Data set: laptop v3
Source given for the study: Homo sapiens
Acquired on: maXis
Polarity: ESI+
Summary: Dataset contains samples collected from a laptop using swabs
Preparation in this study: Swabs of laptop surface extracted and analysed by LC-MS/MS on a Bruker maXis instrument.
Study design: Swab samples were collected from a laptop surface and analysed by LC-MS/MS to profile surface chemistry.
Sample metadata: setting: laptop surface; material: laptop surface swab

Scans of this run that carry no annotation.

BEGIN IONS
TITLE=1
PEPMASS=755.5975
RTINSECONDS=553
131.0806 8
182.0247 7
226.9538 23
255.2262 7
340.2304 7
469.2506 10
473.2861 11
474.3008 11
483.3000 7
497.3490 7
501.3010 10
502.2765 12
533.3412 8
552.8595 7
609.3589 11
628.0699 8
631.4716 9
689.9899 7
712.3884 10
735.2592 10
753.5219 10
755.6042 100
END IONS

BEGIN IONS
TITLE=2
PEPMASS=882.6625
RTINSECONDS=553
111.0830 21
129.9879 50
135.0050 19
200.9515 22
333.9273 20
336.9348 19
351.0323 18
369.2617 19
399.3144 22
430.9225 19
443.9061 18
595.3859 20
601.4014 28
629.4375 23
631.3865 19
632.4796 19
749.0078 21
823.5256 19
848.6428 22
879.6113 36
880.9450 23
882.6721 100
END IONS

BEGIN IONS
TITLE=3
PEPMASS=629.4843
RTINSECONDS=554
226.9483 30
269.9519 15
291.2004 14
315.1552 19
316.8401 13
317.1733 100
318.1789 18
319.1982 22
333.2005 15
343.2314 14
347.2216 35
348.2284 15
365.1504 19
496.3246 17
563.4650 24
587.5014 16
626.4192 15
626.4933 30
626.8087 19
627.3851 13
627.4739 64
627.5851 17
END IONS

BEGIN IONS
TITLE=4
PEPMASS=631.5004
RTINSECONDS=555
109.1097 16
129.9985 14
158.9667 28
226.9531 100
317.1768 76
318.1741 32
319.1841 15
321.2563 13
345.2066 20
347.2884 13
361.2395 20
362.9297 50
474.3216 27
563.4651 15
564.4743 20
589.4200 17
628.1011 26
628.4351 68
628.7696 65
628.9575 14
629.0943 40
629.4791 67
END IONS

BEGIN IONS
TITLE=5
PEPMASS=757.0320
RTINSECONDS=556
129.9893 13
134.9684 6
149.0299 5
158.9690 9
172.1139 5
226.9500 19
265.9608 7
379.9231 6
483.0962 5
620.8167 7
726.0027 5
726.0456 6
731.4270 6
736.5504 6
738.2513 6
739.5349 6
752.9960 6
753.5720 9
754.5547 5
754.6673 6
755.2404 5
757.0330 100
END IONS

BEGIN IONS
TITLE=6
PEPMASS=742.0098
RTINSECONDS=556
197.9715 18
226.9510 72
226.9824 31
228.2046 19
247.1153 20
265.9623 100
265.9890 20
362.9283 33
385.1815 18
425.3894 19
469.9226 42
485.2923 55
559.3132 19
611.6599 18
634.5468 18
703.9858 29
721.5117 19
738.5017 24
738.6188 19
739.5059 50
739.5466 46
742.0045 96
END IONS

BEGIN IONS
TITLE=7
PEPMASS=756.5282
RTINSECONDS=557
226.9494 5
265.9678 4
289.9896 2
362.9178 3
401.9272 2
403.2324 3
469.9925 3
671.4708 3
673.4458 4
676.9646 3
678.9321 2
688.4835 3
727.4924 3
738.2247 2
739.0138 2
743.7622 3
752.8736 3
754.3857 2
754.5441 5
754.6022 3
754.8299 4
756.5264 100
END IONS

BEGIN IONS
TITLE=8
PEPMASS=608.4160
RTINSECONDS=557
114.0000 7
129.9899 8
134.9975 11
158.9632 8
179.1380 8
197.9747 9
226.9507 13
236.9854 8
259.1348 7
265.9569 12
279.1618 10
319.1884 7
322.1725 7
337.0965 8
456.2052 8
589.4018 7
589.7402 11
590.3677 9
605.5336 8
606.3755 8
606.4386 7
608.4165 100
END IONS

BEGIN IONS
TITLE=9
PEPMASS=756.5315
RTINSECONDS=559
158.9657 3
181.1165 1
226.9522 5
333.2018 2
362.9266 2
430.9141 2
469.9250 2
472.2782 2
660.7890 1
677.2009 1
693.5909 2
730.8774 2
739.2663 2
749.9333 1
750.1138 2
752.5398 2
752.6752 2
753.5229 2
753.5623 2
754.4892 2
754.6177 2
756.5312 100
END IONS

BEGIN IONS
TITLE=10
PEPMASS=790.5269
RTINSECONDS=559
158.9642 21
226.9518 33
265.9642 17
362.9282 27
420.3510 11
430.9071 11
475.2560 10
517.3898 14
531.0023 13
704.0234 11
756.4406 10
756.5262 81
757.0280 100
757.5316 58
758.0441 23
759.0270 11
762.5660 12
786.5466 14
787.0471 11
787.5659 15
788.5644 34
788.8892 13
END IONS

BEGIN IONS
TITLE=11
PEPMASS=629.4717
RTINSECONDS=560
138.0837 10
198.9989 10
200.9448 10
239.2970 9
243.0521 9
259.1710 10
277.1432 9
317.1707 100
318.1790 17
343.1819 9
345.2085 21
346.1960 16
347.2069 16
411.2596 12
444.2831 10
447.3186 10
484.2712 10
562.2217 10
626.4966 13
626.7946 11
627.5088 9
629.4716 35
END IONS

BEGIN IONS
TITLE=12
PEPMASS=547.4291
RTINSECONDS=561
86.9329 9
103.9452 16
151.1139 8
218.1213 12
234.0919 14
235.1305 10
238.9722 8
263.1598 100
263.2188 13
264.1577 34
265.1711 10
291.1552 7
298.3310 12
343.2132 10
344.2639 10
349.1960 12
357.2721 10
452.4872 9
545.3124 10
545.3577 9
545.4039 11
547.4346 13
END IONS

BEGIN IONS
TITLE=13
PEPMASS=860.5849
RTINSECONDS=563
115.1329 9
168.1145 8
201.0381 9
226.9524 18
265.9638 11
429.2734 8
430.9147 11
431.2740 8
642.4548 8
719.0061 13
768.0397 9
792.5986 100
793.5966 71
794.6006 15
795.5955 14
827.6290 8
835.5999 10
857.6188 16
857.6740 29
857.7449 10
858.0807 8
858.6771 25
END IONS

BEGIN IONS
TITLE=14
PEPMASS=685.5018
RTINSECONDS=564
107.8873 8
162.9416 7
226.9508 11
291.9993 6
317.1577 6
331.2097 7
371.1982 7
377.2357 10
391.2578 7
399.2195 10
400.2055 7
401.2315 100
401.2902 10
402.2374 14
403.2328 13
650.9199 6
666.7924 18
667.4869 9
681.9826 10
682.9936 6
683.4848 13
685.5097 35
END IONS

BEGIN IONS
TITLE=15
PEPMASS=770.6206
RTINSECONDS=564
158.9646 18
195.0145 17
226.9522 100
262.2526 62
265.9600 18
280.2715 16
362.9274 71
365.1416 44
430.9171 58
498.9025 31
572.5461 26
573.5469 24
590.5471 18
591.5615 23
651.0781 15
703.5032 19
752.6046 44
753.6005 16
754.6185 19
766.8730 16
768.5407 17
770.6296 57
END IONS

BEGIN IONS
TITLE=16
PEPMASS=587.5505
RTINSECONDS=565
158.9650 28
161.1976 22
177.0137 28
265.2478 27
269.0374 22
303.0956 30
308.3077 26
327.2090 21
332.3548 24
333.2036 22
343.1978 25
354.9187 22
386.2594 21
429.3523 27
437.7741 24
469.0606 23
485.3498 25
554.9155 32
572.5540 25
581.0931 30
585.4650 39
587.5496 100
END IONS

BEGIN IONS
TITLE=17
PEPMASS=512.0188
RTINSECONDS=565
96.8636 10
141.0417 13
154.9522 10
158.9685 10
205.0762 12
226.9448 16
237.9921 11
243.9423 13
265.9638 11
283.0846 10
399.0776 10
408.7885 12
429.2534 11
485.4374 13
487.2485 14
493.4263 11
494.0847 15
497.0949 16
504.3032 12
509.4202 13
510.1206 11
512.0154 100
END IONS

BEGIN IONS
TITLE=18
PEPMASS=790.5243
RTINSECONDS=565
158.9617 7
226.9539 27
362.9209 7
401.9294 5
498.8974 6
690.7476 5
748.0015 7
748.7685 7
756.5292 93
756.6179 8
757.0314 100
757.5339 44
758.0341 14
758.5272 10
760.0415 7
761.5298 6
762.4940 6
768.6949 6
772.0229 7
786.5680 7
787.5796 15
788.5684 7
END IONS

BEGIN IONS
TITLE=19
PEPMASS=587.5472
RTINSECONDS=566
123.0834 13
158.9706 14
159.9675 11
162.9389 13
226.1481 12
227.9488 13
229.1302 12
265.9622 22
271.1544 13
287.1684 13
307.1519 12
334.2090 13
389.2461 12
407.0886 13
453.1035 16
507.0430 13
519.5900 13
531.4235 14
571.3636 13
584.4183 12
585.3849 12
587.5456 100
END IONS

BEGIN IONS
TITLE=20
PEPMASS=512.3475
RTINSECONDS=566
129.9924 22
158.9656 12
218.1138 15
226.9526 20
239.9342 14
243.9521 15
265.1306 12
270.9744 14
273.1719 12
275.2860 10
377.1869 13
426.4842 20
449.0786 14
453.7809 13
458.4142 10
469.3868 12
473.3760 13
483.2393 19
493.3405 12
510.2945 10
512.3483 100
END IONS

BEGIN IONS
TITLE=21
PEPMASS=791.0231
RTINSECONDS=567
60.9777 5
152.0789 5
223.0999 5
226.9530 13
247.2546 5
265.9702 10
362.9455 6
430.9143 8
727.5402 6
756.3541 8
756.4431 5
756.5292 100
757.0301 80
757.5313 48
758.0423 18
758.5405 10
787.5317 17
787.6047 5
787.8914 7
788.5731 7
789.0710 5
789.4821 5
END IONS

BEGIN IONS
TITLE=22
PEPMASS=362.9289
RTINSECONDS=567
90.9777 22
95.0457 17
100.9426 12
105.0696 27
109.1068 21
158.9626 74
175.0708 18
176.8593 20
188.7984 11
226.9520 100
227.0813 17
229.2499 17
231.1749 11
235.9826 20
236.8693 22
243.0981 19
252.1059 9
361.1890 12
361.2283 42
361.2661 16
END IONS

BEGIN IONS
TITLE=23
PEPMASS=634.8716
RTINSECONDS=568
90.9756 8
124.8609 7
158.9654 28
159.9720 14
205.9759 7
207.1391 8
226.9506 100
227.9505 7
228.9535 7
263.1647 8
265.9669 9
266.9005 7
294.9411 9
347.2095 7
362.9241 19
430.9142 15
498.8966 8
582.3799 7
590.0742 8
590.3885 8
612.4436 7
631.4264 7
END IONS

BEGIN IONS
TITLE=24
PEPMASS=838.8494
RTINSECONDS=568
145.1296 9
162.9307 9
195.0683 10
226.9504 100
243.2188 10
265.9573 12
294.9365 24
305.2162 8
347.2505 9
362.9220 42
363.9247 20
429.2715 9
430.9123 46
498.8940 32
537.9418 10
566.8909 27
568.9164 10
702.8551 12
770.6121 10
799.5109 10
835.5784 19
836.5194 10
END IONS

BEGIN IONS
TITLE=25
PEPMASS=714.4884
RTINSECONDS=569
129.9557 15
226.9530 26
228.9459 15
265.9574 26
375.9392 14
430.9083 33
480.6577 15
498.9025 22
584.8635 16
646.5834 15
660.6022 14
667.1964 18
667.4789 15
668.1366 18
681.4786 22
710.4721 14
710.7902 17
711.5519 24
711.6782 20
712.0366 18
712.5354 14
714.4852 100
END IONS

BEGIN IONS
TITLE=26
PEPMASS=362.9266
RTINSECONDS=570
74.0452 24
102.8539 23
105.0374 23
106.0630 21
107.0935 26
129.9857 20
158.9663 98
159.8770 27
163.0760 27
197.9821 27
203.9043 24
226.9528 100
227.9511 26
230.0041 25
243.0940 21
295.1368 22
302.6867 21
310.3666 21
336.2480 22
360.3708 25
361.2210 22
361.2672 21
END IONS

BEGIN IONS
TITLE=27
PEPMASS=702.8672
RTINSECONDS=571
129.9813 13
130.9921 7
155.0911 10
158.9625 64
226.9522 100
227.9622 16
284.9913 8
294.9353 10
362.9386 10
363.9194 8
365.1198 11
389.1682 7
389.2271 8
420.8896 12
430.9092 10
448.2832 8
497.3295 9
635.4883 19
644.5233 7
660.4624 8
681.7836 8
700.5354 8
END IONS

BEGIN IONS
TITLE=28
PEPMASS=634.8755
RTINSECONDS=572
90.9867 10
129.9877 8
135.0025 8
147.0020 10
158.9641 80
159.9673 10
197.9706 7
214.0214 9
216.9286 7
226.9510 100
228.9554 8
251.1191 8
271.1475 9
298.0474 8
311.3052 9
362.9298 20
365.1429 8
503.2523 8
530.2636 8
587.3921 9
590.7512 8
632.4823 11
END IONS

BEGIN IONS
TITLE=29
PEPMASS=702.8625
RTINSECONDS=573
78.9349 6
90.9766 9
158.9642 45
226.9513 100
227.9518 9
228.9595 6
265.9597 5
294.9334 11
295.9775 5
332.9047 5
361.1934 5
362.9291 17
363.9324 5
365.1331 8
369.1962 6
377.2558 5
430.9166 15
618.5027 6
665.9551 6
686.4573 7
700.5067 6
700.8122 14
END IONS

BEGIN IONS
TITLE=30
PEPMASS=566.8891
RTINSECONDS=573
90.9728 7
90.9861 9
103.1262 7
107.8519 9
109.1133 7
158.9642 39
159.9667 14
164.8504 7
221.0276 7
221.1075 10
226.8899 8
226.9514 100
282.2851 9
295.1092 7
301.0002 8
342.2282 8
361.2274 8
362.9354 11
533.8321 8
564.4406 7
565.1199 7
565.2807 9
END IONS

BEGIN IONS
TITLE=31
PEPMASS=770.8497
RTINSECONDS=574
73.9851 6
76.9545 5
90.9764 4
95.0806 5
133.8495 5
158.9641 62
160.8586 5
175.1498 5
193.9396 6
226.8686 4
226.9505 100
228.9640 4
262.2482 5
307.1928 5
333.9390 5
362.9247 20
365.9349 4
419.9621 4
430.9132 10
649.4720 4
684.4415 4
768.5345 5
END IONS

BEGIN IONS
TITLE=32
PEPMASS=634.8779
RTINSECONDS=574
100.1092 7
107.9654 6
132.0062 5
158.9640 67
159.9657 6
216.9254 6
226.9536 100
227.9669 6
263.1293 5
288.9919 5
303.1909 7
311.2925 9
312.2847 7
319.1888 6
362.9258 8
364.9477 5
369.0581 7
376.2570 6
430.9216 15
435.1544 5
488.3218 6
609.4307 6
END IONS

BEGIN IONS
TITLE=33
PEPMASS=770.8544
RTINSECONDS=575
90.9767 7
158.9641 52
226.9524 100
227.9510 5
228.9557 5
294.9408 4
352.8944 4
362.9273 23
430.9128 15
431.9166 3
768.5215 4
END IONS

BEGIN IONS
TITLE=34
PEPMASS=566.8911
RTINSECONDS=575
90.9783 14
122.9556 7
143.9230 9
154.0157 8
158.9651 59
159.8068 8
159.9702 6
174.0287 6
183.0970 8
225.7897 7
226.8007 6
226.9527 100
227.2232 6
227.9535 11
228.9470 8
230.9099 7
242.9533 6
301.2115 7
310.3095 7
430.9107 6
432.9233 6
563.3833 6
END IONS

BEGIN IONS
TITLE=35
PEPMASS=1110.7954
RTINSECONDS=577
158.9669 18
226.9520 100
227.9564 8
286.9955 3
294.9383 8
362.9274 28
363.9282 3
430.9152 34
431.9200 6
498.9059 14
499.8955 3
566.8903 13
634.8737 8
702.8654 10
770.8505 12
771.8643 4
END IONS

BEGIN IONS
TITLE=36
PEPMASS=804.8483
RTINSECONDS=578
127.9104 7
158.9650 29
164.0983 7
170.8634 8
198.9764 11
226.9524 100
227.0219 7
227.9506 13
275.2033 7
294.9384 9
346.0316 7
362.9237 47
363.9160 7
430.9158 78
498.9019 10
566.8903 28
567.8961 9
634.8777 29
641.3704 8
702.8674 31
770.8547 15
773.5923 7
END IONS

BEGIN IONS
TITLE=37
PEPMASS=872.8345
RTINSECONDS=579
158.9658 21
176.9682 8
192.8588 7
226.9522 100
294.9382 25
362.9288 38
363.9274 11
430.9154 44
431.1369 7
469.9179 11
498.8981 18
519.5850 8
566.8914 33
566.9891 8
605.9126 8
622.0540 8
634.8682 20
702.8597 19
770.8459 11
771.8400 12
841.4256 8
869.6096 7
END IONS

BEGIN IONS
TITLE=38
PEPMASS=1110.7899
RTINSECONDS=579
134.0523 18
140.8358 17
158.9658 38
226.8631 17
226.9545 98
227.9614 22
294.9350 18
362.9321 87
362.9813 25
430.9170 100
498.9077 35
566.8882 60
590.1476 20
634.8794 35
702.8658 56
770.8653 65
838.8447 45
906.8363 34
974.8106 36
975.3260 19
1009.2821 17
1042.8121 37
END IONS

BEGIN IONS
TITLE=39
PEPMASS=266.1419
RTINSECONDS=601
64.0466 65
77.9925 71
133.9740 100
135.0810 75
140.9617 85
156.0206 91
157.8841 83
161.1187 85
165.9040 66
172.8628 74
180.9743 92
182.9727 69
196.0057 65
203.0132 75
217.0897 74
218.1135 68
223.0781 78
224.9591 80
225.0396 91
232.1377 69
236.8299 72
250.1477 71
END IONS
